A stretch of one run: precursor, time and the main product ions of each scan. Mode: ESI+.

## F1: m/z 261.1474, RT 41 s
mz = 259.178, 244.135, 243.132, 242.090, 227.887, 223.752, 221.025, 198.133, 197.129, 132.101, 129.066, 102.053, 86.095, 84.036
Relative = 11, 28, 100, 13, 12, 10, 10, 13, 51, 37, 16, 13, 37, 26

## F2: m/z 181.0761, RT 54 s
mz = 181.073, 176.978, 174.987, 161.113, 159.964, 148.978, 142.072, 139.961, 137.097, 124.051, 122.096, 119.973, 116.987, 98.982
Relative = 100, 11, 7, 12, 16, 7, 12, 12, 11, 77, 7, 9, 12, 12

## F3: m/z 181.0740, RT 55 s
mz = 181.074, 176.016, 169.110, 163.019, 159.972, 159.060, 143.068, 142.059, 137.075, 131.974, 131.023, 125.049, 124.051, 118.945
Relative = 100, 8, 7, 8, 15, 7, 8, 8, 16, 12, 8, 9, 33, 9

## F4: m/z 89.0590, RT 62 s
mz = 89.060, 87.001
Relative = 100, 21

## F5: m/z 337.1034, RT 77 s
mz = 337.107, 309.160, 274.120, 261.136, 254.220, 234.091, 221.091, 199.106, 193.094, 183.078, 166.089, 158.085, 144.070, 111.073
Relative = 100, 9, 8, 8, 8, 8, 13, 10, 10, 8, 9, 9, 7, 13

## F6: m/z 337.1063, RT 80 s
mz = 337.106, 323.786, 310.058, 276.976, 266.940, 262.166, 252.082, 247.052, 209.124, 197.152, 184.048, 184.018, 181.086, 127.078
Relative = 100, 14, 13, 11, 14, 12, 13, 11, 19, 17, 13, 11, 11, 14

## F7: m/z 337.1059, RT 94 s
mz = 337.106, 335.218, 319.054, 318.087, 295.095, 282.081, 275.134, 261.113, 259.017, 149.097, 130.052, 120.063, 96.081, 87.053
Relative = 100, 16, 10, 12, 11, 12, 10, 11, 10, 16, 12, 14, 15, 11

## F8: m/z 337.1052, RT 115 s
mz = 337.105, 335.121, 334.825, 319.154, 311.161, 302.115, 297.073, 295.032, 294.071, 253.104, 252.129, 228.130, 212.010, 117.051
Relative = 100, 7, 8, 6, 8, 5, 7, 7, 6, 5, 6, 9, 6, 6

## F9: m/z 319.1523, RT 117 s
mz = 319.155, 302.128, 302.099, 278.135, 277.132, 274.035, 255.074, 231.071, 189.023, 176.071, 173.128, 106.062, 86.083, 81.071
Relative = 100, 31, 16, 15, 52, 9, 8, 9, 8, 8, 19, 8, 10, 8

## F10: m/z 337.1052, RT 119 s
mz = 337.104, 326.183, 317.176, 299.170, 279.047, 273.150, 271.165, 264.185, 255.174, 255.141, 249.182, 219.150, 187.074, 94.036
Relative = 100, 9, 6, 9, 5, 6, 10, 5, 6, 4, 4, 7, 5, 5

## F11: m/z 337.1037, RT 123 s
mz = 337.102, 333.907, 308.038, 293.152, 292.096, 288.162, 283.101, 262.087, 255.096, 228.929, 226.153, 181.087, 132.080, 129.105
Relative = 100, 11, 11, 12, 12, 13, 15, 13, 13, 13, 12, 13, 19, 17

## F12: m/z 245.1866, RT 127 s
mz = 245.189, 227.144, 204.056, 199.186, 185.057, 169.087, 133.104, 132.099, 120.013, 99.043, 87.095, 86.095, 84.080, 82.947
Relative = 58, 5, 4, 14, 4, 4, 8, 19, 4, 3, 6, 100, 3, 3

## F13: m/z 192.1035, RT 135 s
mz = 192.105, 183.088, 181.073, 135.001, 133.064, 131.971
Relative = 100, 8, 19, 8, 15, 5

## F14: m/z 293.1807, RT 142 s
mz = 293.181, 288.173, 264.156, 255.114, 223.075, 222.068, 219.061, 214.117, 209.078, 194.070, 148.019, 131.130, 120.080, 114.099
Relative = 100, 31, 20, 18, 33, 15, 28, 19, 17, 21, 16, 24, 17, 36

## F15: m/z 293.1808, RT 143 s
mz = 293.181, 285.171, 272.168, 264.159, 255.104, 237.094, 220.090, 214.123, 197.077, 168.108, 136.076, 131.126, 114.103, 84.082
Relative = 100, 5, 5, 13, 7, 4, 3, 5, 4, 4, 7, 6, 7, 4

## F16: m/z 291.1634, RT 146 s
mz = 291.167, 278.059, 254.088, 245.100, 244.102, 235.074, 223.070, 181.066, 178.078, 177.054, 165.069, 157.108, 114.100, 98.060
Relative = 100, 13, 13, 14, 18, 14, 13, 17, 15, 17, 15, 22, 19, 14

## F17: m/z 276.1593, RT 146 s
mz = 276.159, 268.151, 265.086, 263.072, 256.157, 247.136, 231.110, 219.084, 211.099, 189.070, 157.108, 131.129, 114.100, 98.061
Relative = 100, 2, 4, 6, 2, 6, 4, 2, 4, 2, 7, 5, 5, 4

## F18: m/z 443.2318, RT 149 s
mz = 443.229, 423.171, 402.469, 363.098, 315.152, 264.130, 241.031, 228.114, 223.114, 208.150, 207.078, 136.039, 125.067, 84.080
Relative = 100, 10, 10, 10, 12, 14, 10, 14, 12, 10, 18, 10, 10, 14

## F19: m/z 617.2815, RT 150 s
mz = 617.280, 599.277, 571.278, 488.129, 368.180, 255.106, 230.079, 203.056, 198.117, 196.085, 191.072, 165.068, 165.053, 146.095
Relative = 100, 26, 16, 20, 21, 42, 18, 23, 19, 27, 24, 19, 19, 17

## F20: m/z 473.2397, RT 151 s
mz = 473.239, 471.203, 368.184, 297.114, 255.104, 249.093, 227.115, 223.076, 195.083, 194.068, 180.109, 165.075, 120.084, 86.094
Relative = 100, 9, 9, 18, 30, 7, 8, 12, 12, 8, 8, 8, 9, 8

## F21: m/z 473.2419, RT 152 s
mz = 473.237, 470.189, 390.240, 343.249, 340.200, 297.111, 255.102, 243.135, 207.072, 196.140, 180.110, 171.064, 122.080, 108.061
Relative = 100, 12, 11, 12, 12, 22, 42, 12, 11, 11, 10, 15, 10, 10

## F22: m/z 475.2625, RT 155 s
mz = 475.263, 473.195, 460.306, 429.720, 414.244, 369.153, 368.255, 300.041, 201.145, 149.065, 117.070, 116.070, 105.068, 86.096
Relative = 100, 36, 40, 27, 38, 28, 28, 25, 34, 28, 27, 36, 25, 33

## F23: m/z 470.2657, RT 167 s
mz = 470.264, 468.306, 468.252, 346.185, 345.181, 344.177, 299.179, 285.161, 272.151, 271.148, 211.126, 198.117, 197.113, 166.086
Relative = 100, 26, 8, 14, 67, 16, 8, 30, 19, 10, 11, 10, 17, 15

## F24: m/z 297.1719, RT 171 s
mz = 285.162, 272.152, 225.141, 223.126, 213.144, 212.133, 211.125, 198.116, 195.092, 166.089, 126.091, 125.082, 124.079, 83.087
Relative = 63, 29, 33, 40, 23, 44, 100, 32, 21, 26, 89, 35, 23, 52

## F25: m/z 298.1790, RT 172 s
mz = 285.162, 272.102, 239.154, 225.158, 224.135, 212.131, 211.120, 203.113, 197.113, 178.088, 164.072, 126.089, 124.073, 83.085
Relative = 17, 10, 10, 9, 12, 15, 31, 10, 21, 9, 11, 100, 14, 40

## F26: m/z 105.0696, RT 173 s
mz = 105.069, 79.056
Relative = 100, 12

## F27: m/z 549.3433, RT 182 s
mz = 549.346, 547.331, 426.271, 425.264, 424.265, 301.188, 300.184, 299.177, 285.160, 239.155, 225.138, 210.116, 197.109, 180.104
Relative = 100, 10, 4, 13, 5, 10, 34, 62, 4, 5, 11, 5, 4, 4

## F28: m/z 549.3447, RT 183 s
mz = 549.345, 547.325, 426.269, 425.269, 424.262, 301.188, 300.184, 299.177, 285.159, 271.142, 241.171, 225.140, 212.132, 136.076
Relative = 100, 17, 4, 17, 12, 8, 45, 48, 5, 3, 5, 14, 3, 4

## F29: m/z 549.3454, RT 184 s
mz = 549.343, 547.331, 425.267, 424.264, 423.253, 301.189, 300.184, 299.177, 225.138, 223.123, 211.123, 197.109, 195.093, 164.072
Relative = 100, 20, 10, 4, 3, 9, 32, 30, 10, 3, 3, 3, 3, 3

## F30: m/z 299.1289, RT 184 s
mz = 299.126, 286.056, 263.113, 253.119, 194.082, 161.049, 159.083, 145.065, 133.063, 121.065, 109.056, 107.049, 95.085, 84.077
Relative = 24, 24, 21, 24, 15, 29, 20, 24, 97, 28, 16, 100, 15, 17

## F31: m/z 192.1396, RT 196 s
mz = 192.140, 178.127, 166.119, 150.044, 133.102, 120.048, 119.049, 100.071, 95.088, 91.055
Relative = 100, 7, 4, 10, 18, 13, 24, 7, 6, 7

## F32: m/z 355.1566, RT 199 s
mz = 355.157, 353.239, 317.171, 299.093, 299.050, 257.091, 235.098, 205.128, 197.045, 180.033, 179.036, 154.026, 147.045, 137.029
Relative = 100, 6, 6, 61, 8, 5, 21, 7, 6, 8, 73, 5, 8, 6

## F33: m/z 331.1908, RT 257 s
mz = 286.190, 285.185, 267.180, 243.136, 225.129, 215.105, 197.093, 191.108, 187.076, 173.057, 165.089, 163.076, 154.079, 141.068
Relative = 19, 100, 46, 17, 21, 43, 16, 26, 15, 26, 20, 16, 17, 16

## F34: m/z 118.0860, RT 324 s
mz = 118.086, 104.528
Relative = 100, 11

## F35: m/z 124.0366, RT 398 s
mz = 124.038, 115.960
Relative = 100, 10

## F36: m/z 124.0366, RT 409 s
mz = 124.036, 107.059
Relative = 100, 47

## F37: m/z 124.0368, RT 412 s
mz = 124.040, 107.059
Relative = 100, 37

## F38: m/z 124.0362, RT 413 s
mz = 124.039, 107.064
Relative = 100, 55

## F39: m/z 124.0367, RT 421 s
mz = 124.086, 124.065, 124.038, 123.114, 123.077
Relative = 100, 6, 22, 4, 7

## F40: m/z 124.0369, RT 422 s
mz = 124.038, 97.007
Relative = 100, 29

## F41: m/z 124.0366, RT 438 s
mz = 124.036, 105.006
Relative = 100, 32

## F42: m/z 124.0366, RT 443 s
mz = 124.088, 124.040, 123.091
Relative = 100, 4, 15

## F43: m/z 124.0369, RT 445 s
mz = 124.088, 124.064, 124.037, 123.118, 123.093, 123.076
Relative = 100, 8, 23, 4, 10, 4

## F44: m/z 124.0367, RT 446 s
mz = 124.036, 108.052
Relative = 100, 21

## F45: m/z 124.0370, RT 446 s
mz = 124.035, 83.061
Relative = 100, 50

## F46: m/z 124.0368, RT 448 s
mz = 124.038, 97.009, 83.061, 81.056
Relative = 100, 14, 9, 10

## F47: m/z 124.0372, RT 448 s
mz = 124.037, 83.060
Relative = 100, 14

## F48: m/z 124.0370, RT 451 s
mz = 124.040, 108.958
Relative = 100, 21

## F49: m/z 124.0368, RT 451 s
mz = 124.084, 124.060, 124.038, 123.095
Relative = 100, 9, 19, 21

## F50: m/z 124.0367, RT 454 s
mz = 124.036, 83.060
Relative = 100, 9

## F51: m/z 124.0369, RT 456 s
mz = 124.085, 124.037, 123.119, 123.082
Relative = 100, 13, 5, 10

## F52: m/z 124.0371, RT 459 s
mz = 124.087, 124.037, 123.969, 123.084
Relative = 100, 29, 5, 8

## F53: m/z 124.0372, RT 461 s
mz = 124.087, 124.037, 123.114, 123.093
Relative = 100, 23, 13, 18

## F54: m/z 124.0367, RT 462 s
mz = 124.039, 82.061
Relative = 100, 9

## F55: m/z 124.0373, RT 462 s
mz = 124.038, 83.062
Relative = 100, 11

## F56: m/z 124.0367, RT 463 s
mz = 124.087, 124.038, 123.090
Relative = 100, 17, 6

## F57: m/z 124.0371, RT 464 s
mz = 124.034, 83.056
Relative = 100, 56

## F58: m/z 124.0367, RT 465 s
mz = 124.036, 115.883
Relative = 100, 14

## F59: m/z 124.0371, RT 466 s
mz = 124.036, 95.083
Relative = 100, 27

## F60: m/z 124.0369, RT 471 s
mz = 83.060
Relative = 100

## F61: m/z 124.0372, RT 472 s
mz = 124.037, 116.972
Relative = 100, 15

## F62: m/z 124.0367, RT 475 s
mz = 124.086, 124.035, 123.962, 123.882, 123.077
Relative = 100, 42, 6, 5, 10

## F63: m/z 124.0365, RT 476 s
mz = 124.034, 97.009
Relative = 100, 12

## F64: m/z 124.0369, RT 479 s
mz = 124.088, 124.039, 123.960, 123.091, 123.072
Relative = 100, 24, 5, 19, 4

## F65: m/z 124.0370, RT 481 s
mz = 124.088, 124.035, 123.093
Relative = 100, 39, 12

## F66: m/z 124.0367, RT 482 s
mz = 124.088, 124.036, 123.102
Relative = 100, 31, 6

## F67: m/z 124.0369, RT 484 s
mz = 124.040, 83.065
Relative = 100, 31

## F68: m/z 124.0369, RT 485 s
mz = 124.038, 84.045
Relative = 100, 11

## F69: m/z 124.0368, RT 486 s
mz = 124.086, 124.038, 123.118, 123.082
Relative = 100, 8, 4, 18

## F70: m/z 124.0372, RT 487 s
mz = 124.036, 83.059
Relative = 100, 7

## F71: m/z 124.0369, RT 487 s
mz = 124.035, 83.064
Relative = 100, 35

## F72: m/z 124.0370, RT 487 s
mz = 124.087, 124.041, 123.958, 123.092
Relative = 100, 5, 2, 11

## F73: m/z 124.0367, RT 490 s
mz = 124.035, 106.063
Relative = 100, 25

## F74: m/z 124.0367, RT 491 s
mz = 124.035, 98.063
Relative = 100, 15

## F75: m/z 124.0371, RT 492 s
mz = 124.037, 84.045
Relative = 100, 35

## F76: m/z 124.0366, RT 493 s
mz = 124.034, 116.968, 83.059
Relative = 100, 10, 10

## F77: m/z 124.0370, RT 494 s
mz = 124.039, 83.059
Relative = 100, 81

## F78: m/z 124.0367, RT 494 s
mz = 124.388, 124.086, 124.037, 123.086
Relative = 3, 100, 17, 12

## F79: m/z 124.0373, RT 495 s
mz = 124.088, 124.038, 123.077
Relative = 100, 16, 9

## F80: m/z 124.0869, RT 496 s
mz = 124.088, 83.060
Relative = 100, 3

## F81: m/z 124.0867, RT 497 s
mz = 124.088, 115.960
Relative = 100, 2

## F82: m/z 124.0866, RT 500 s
mz = 124.087, 124.036, 123.974, 123.108, 123.080
Relative = 100, 11, 3, 2, 9

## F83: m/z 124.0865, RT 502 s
mz = 124.120, 124.087, 124.037, 124.018, 123.967, 123.091, 123.075
Relative = 2, 100, 33, 7, 4, 10, 2

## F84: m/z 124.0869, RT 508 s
mz = 124.087, 83.061
Relative = 100, 3

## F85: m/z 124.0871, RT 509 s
mz = 124.088, 83.067
Relative = 100, 3

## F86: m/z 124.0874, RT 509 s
mz = 124.087, 83.056
Relative = 100, 3

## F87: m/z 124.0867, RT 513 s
mz = 124.087, 83.058
Relative = 100, 9

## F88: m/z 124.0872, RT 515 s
mz = 124.085, 83.062
Relative = 100, 4

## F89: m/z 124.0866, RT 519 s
mz = 124.087, 83.060
Relative = 100, 3

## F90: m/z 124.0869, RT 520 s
mz = 124.087, 107.058
Relative = 100, 5

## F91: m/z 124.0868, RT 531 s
mz = 124.087, 83.061
Relative = 100, 3
